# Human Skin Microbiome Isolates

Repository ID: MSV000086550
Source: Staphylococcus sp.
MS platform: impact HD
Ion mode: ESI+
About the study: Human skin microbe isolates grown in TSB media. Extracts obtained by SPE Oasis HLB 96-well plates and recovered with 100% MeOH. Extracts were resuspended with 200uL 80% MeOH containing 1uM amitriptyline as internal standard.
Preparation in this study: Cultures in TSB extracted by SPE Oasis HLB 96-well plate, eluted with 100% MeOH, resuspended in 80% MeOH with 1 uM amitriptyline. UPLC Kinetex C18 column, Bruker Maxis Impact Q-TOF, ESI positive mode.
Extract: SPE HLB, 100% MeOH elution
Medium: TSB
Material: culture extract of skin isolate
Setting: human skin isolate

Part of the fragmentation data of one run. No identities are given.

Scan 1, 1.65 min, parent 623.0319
(116.0398, 9) / (331.9431, 10) / (351.9505, 8) / (360.6778, 21) / (393.9631, 22) / (413.9716, 13) / (415.9660, 14) / (455.9821, 20) / (475.9893, 21) / (477.9854, 37) / (540.0038, 100) / (541.0073, 10) / (558.0142, 32) / (623.0319, 94)

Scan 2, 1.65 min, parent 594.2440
(110.0400, 14) / (129.0734, 12) / (132.0728, 11) / (138.0271, 100) / (155.0565, 23) / (202.0323, 41) / (219.0606, 39) / (244.1127, 11) / (261.1066, 12) / (277.0699, 13) / (284.1108, 13) / (348.1108, 16) / (463.1432, 14) / (522.2145, 11)

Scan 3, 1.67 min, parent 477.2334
(70.0262, 15) / (124.0091, 7) / (144.0537, 12) / (150.0287, 41) / (151.0363, 48) / (157.0717, 34) / (168.0412, 26) / (183.1264, 6) / (185.0704, 6) / (214.0341, 28) / (229.1365, 100) / (230.1398, 18) / (249.0739, 20) / (283.0913, 7)

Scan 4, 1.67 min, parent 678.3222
(147.0500, 17) / (235.0653, 37) / (244.1122, 100) / (245.1153, 13) / (304.0917, 59) / (322.1032, 85) / (323.1071, 13) / (389.1852, 21) / (407.1969, 34) / (417.1824, 48) / (418.1838, 16) / (435.1927, 56) / (436.1956, 18) / (678.3212, 53)

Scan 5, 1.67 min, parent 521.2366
(70.0263, 2) / (107.0170, 4) / (136.0478, 17) / (154.0477, 2) / (155.0559, 7) / (233.1104, 5) / (261.1078, 100) / (262.1107, 20)

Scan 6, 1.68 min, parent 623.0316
(116.0395, 12) / (331.9429, 12) / (351.9493, 10) / (360.6776, 31) / (361.1782, 12) / (393.9627, 21) / (413.9701, 14) / (415.9653, 14) / (455.9816, 20) / (475.9884, 21) / (477.9847, 40) / (540.0039, 100) / (558.0154, 34) / (623.0312, 93)

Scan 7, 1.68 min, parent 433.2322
(70.0259, 7) / (86.0609, 9) / (120.0508, 7) / (124.0098, 11) / (138.0248, 15) / (201.1026, 12) / (229.1366, 24) / (235.0887, 13) / (239.1199, 19) / (261.1085, 10) / (335.0812, 10) / (336.1789, 58) / (337.1817, 10) / (433.2359, 100)

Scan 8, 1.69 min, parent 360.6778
(70.0266, 19) / (84.0450, 22) / (86.0608, 13) / (110.0395, 100) / (116.0401, 64) / (129.0733, 87) / (156.0504, 15) / (166.0375, 13) / (176.0961, 26) / (181.0383, 12) / (226.1005, 23) / (235.1026, 13) / (251.1339, 12) / (289.1445, 11)

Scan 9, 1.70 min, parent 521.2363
(70.0264, 2) / (107.0173, 4) / (136.0477, 17) / (155.0558, 7) / (233.1101, 5) / (261.1076, 100) / (262.1108, 19)

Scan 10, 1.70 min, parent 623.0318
(116.0399, 10) / (331.9431, 12) / (360.6776, 32) / (361.1788, 12) / (393.9624, 24) / (413.9707, 14) / (415.9662, 15) / (455.9817, 21) / (475.9887, 21) / (477.9854, 39) / (540.0036, 100) / (541.0069, 11) / (558.0138, 34) / (623.0320, 88)

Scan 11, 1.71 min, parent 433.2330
(86.0604, 9) / (110.0390, 9) / (120.0506, 11) / (124.0095, 10) / (138.0252, 17) / (201.1015, 11) / (229.1364, 21) / (235.0878, 13) / (239.1193, 20) / (261.1070, 12) / (335.0805, 9) / (336.1784, 58) / (337.1812, 14) / (433.2349, 100)

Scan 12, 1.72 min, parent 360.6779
(70.0266, 17) / (84.0090, 11) / (84.0448, 17) / (110.0397, 100) / (116.0398, 61) / (129.0733, 70) / (156.0518, 11) / (166.0367, 11) / (176.0958, 24) / (197.1073, 11) / (226.1010, 18) / (235.1012, 13) / (251.1339, 15) / (289.1440, 11)
